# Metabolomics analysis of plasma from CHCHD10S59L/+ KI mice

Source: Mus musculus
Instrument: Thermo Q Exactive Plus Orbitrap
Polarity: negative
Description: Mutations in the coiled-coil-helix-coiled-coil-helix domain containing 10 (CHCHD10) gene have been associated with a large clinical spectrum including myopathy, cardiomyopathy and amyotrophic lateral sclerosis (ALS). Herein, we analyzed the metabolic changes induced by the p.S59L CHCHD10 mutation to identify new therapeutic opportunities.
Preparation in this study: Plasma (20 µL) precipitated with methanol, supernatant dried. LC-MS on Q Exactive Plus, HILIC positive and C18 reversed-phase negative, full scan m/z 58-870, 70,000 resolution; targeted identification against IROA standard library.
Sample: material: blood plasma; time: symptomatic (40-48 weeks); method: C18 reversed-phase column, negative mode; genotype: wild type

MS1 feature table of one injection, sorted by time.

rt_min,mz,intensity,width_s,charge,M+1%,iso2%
13.53,485.280,5.2e5,23,-,-,-
13.53,299.260,2.3e5,3,1,25,-
13.53,178.948,2.1e5,12,-,-,-
13.53,333.229,1.7e5,7,-,-,-
13.54,134.894,2.6e5,5,-,-,-
13.54,145.923,2.6e5,11,-,-,-
13.55,614.348,7.4e5,4,-,-,-
13.56,806.265,2.7e5,11,-,-,-
13.56,656.380,2.0e5,4,-,-,-
13.56,496.275,2.0e5,6,-,-,-
13.56,283.228,1.9e5,3,-,-,-
13.56,486.283,1.7e5,17,-,-,-
13.56,739.282,2.1e5,4,-,-,-
13.57,615.350,2.4e5,5,-,-,-
13.57,451.307,2.1e5,3,-,-,-
13.57,467.302,1.7e5,2,-,-,-
13.57,609.362,2.3e5,5,-,-,-
13.57,115.932,1.8e5,3,-,-,-
13.58,171.946,1.7e5,11,-,-,-
13.59,531.307,4.6e5,10,-,-,-
13.59,323.260,2.2e5,7,-,-,-
13.59,612.262,1.0e6,12,1,48,-
13.59,532.299,5.2e5,10,1,34,-
13.60,482.315,2.0e5,6,-,-,-
13.60,544.343,1.8e5,9,-,-,-
13.61,416.302,3.5e5,3,1,39,-
13.61,399.276,2.8e5,3,-,-,-
13.61,568.354,2.7e5,5,-,-,-
13.61,540.000,1.9e5,6,-,-,-
13.61,255.233,5.1e5,6,-,-,-
13.61,118.926,3.1e5,4,-,-,-
13.62,670.396,5.3e5,5,1,32,-
13.62,101.023,2.8e5,33,-,-,-
13.62,71.012,1.9e5,9,-,-,-
13.63,313.275,1.7e5,2,-,-,-
13.63,594.342,7.9e5,12,-,-,-
13.63,688.263,1.8e5,8,-,-,-
13.64,224.129,3.7e5,10,-,-,-
13.64,257.212,2.1e5,20,-,-,-
13.64,256.156,3.6e5,13,1,18,-
13.65,670.290,9.4e5,14,1,30,-
13.65,489.308,8.0e5,3,1,33,-
13.65,539.418,1.1e6,2,-,-,-
13.65,694.265,2.4e5,13,-,-,-
13.65,806.502,2.1e5,9,-,-,-
13.65,513.391,1.8e5,3,-,-,-
13.66,738.277,5.1e5,15,-,-,-
13.66,478.294,3.6e5,3,-,-,-
13.66,678.312,2.7e5,12,-,-,-
13.66,342.265,2.1e5,4,1,27,-
13.67,351.255,2.0e5,3,-,-,-
13.67,173.925,4.8e5,21,-,-,-
13.68,118.926,3.2e5,3,-,-,-
13.68,677.310,9.0e5,15,-,-,-
13.68,549.307,2.1e5,2,-,-,-
13.69,525.308,1.9e5,2,1,49,-
13.69,658.335,4.3e5,10,1,42,-
13.69,595.346,2.5e5,12,-,-,-
13.70,745.298,3.7e5,10,1,26,-
13.70,598.291,3.2e5,13,-,-,-
13.70,539.368,2.6e5,2,-,-,-
13.70,501.307,2.0e5,2,-,-,-
13.70,431.318,1.9e5,3,-,-,-
13.70,557.327,7.4e5,3,1,41,-
13.70,584.357,4.4e5,7,1,28,-
13.70,356.130,3.9e5,6,1,24,-
13.71,297.244,1.1e6,4,1,23,-
13.71,344.281,3.2e5,3,1,30,-
13.71,443.302,2.9e5,7,-,-,-
13.71,529.305,2.4e5,18,-,-,-
13.72,365.232,1.9e5,4,-,-,-
13.72,429.286,1.8e5,3,-,-,-
13.72,227.201,6.3e5,3,1,19,-
13.72,363.177,3.7e5,2,-,-,-
13.72,357.160,3.3e5,3,1,24,-
13.73,425.148,3.0e5,3,-,-,-
13.73,431.164,2.5e5,3,-,-,-
13.73,744.295,9.5e5,16,-,-,-
13.73,614.348,4.9e5,7,-,-,-
13.73,812.282,4.2e5,10,-,-,-
13.73,524.408,2.7e5,3,1,34,-
13.73,414.136,2.4e5,5,1,31,-
13.73,447.276,1.9e5,2,1,29,-
13.73,375.133,1.9e5,4,-,-,-
13.73,421.227,3.2e5,12,-,-,-
13.74,117.918,1.0e6,6,-,-,-
13.75,445.297,4.9e5,3,1,30,-
13.75,680.250,2.7e5,13,-,-,-
13.75,102.956,3.0e5,8,-,-,-
13.75,636.389,1.8e5,3,1,54,-
13.76,399.276,4.6e5,2,1,24,-
13.77,313.239,3.2e5,2,-,-,-
13.78,367.247,7.3e5,3,1,23,-
13.78,435.312,5.9e5,3,1,35,-
13.78,114.933,6.7e5,15,-,-,-
13.78,134.894,1.9e5,5,-,-,-
13.78,435.235,1.8e5,3,-,-,-
13.79,634.373,2.2e5,5,-,-,-
13.79,117.924,4.7e5,6,-,-,-
13.79,118.926,4.1e5,6,-,-,-
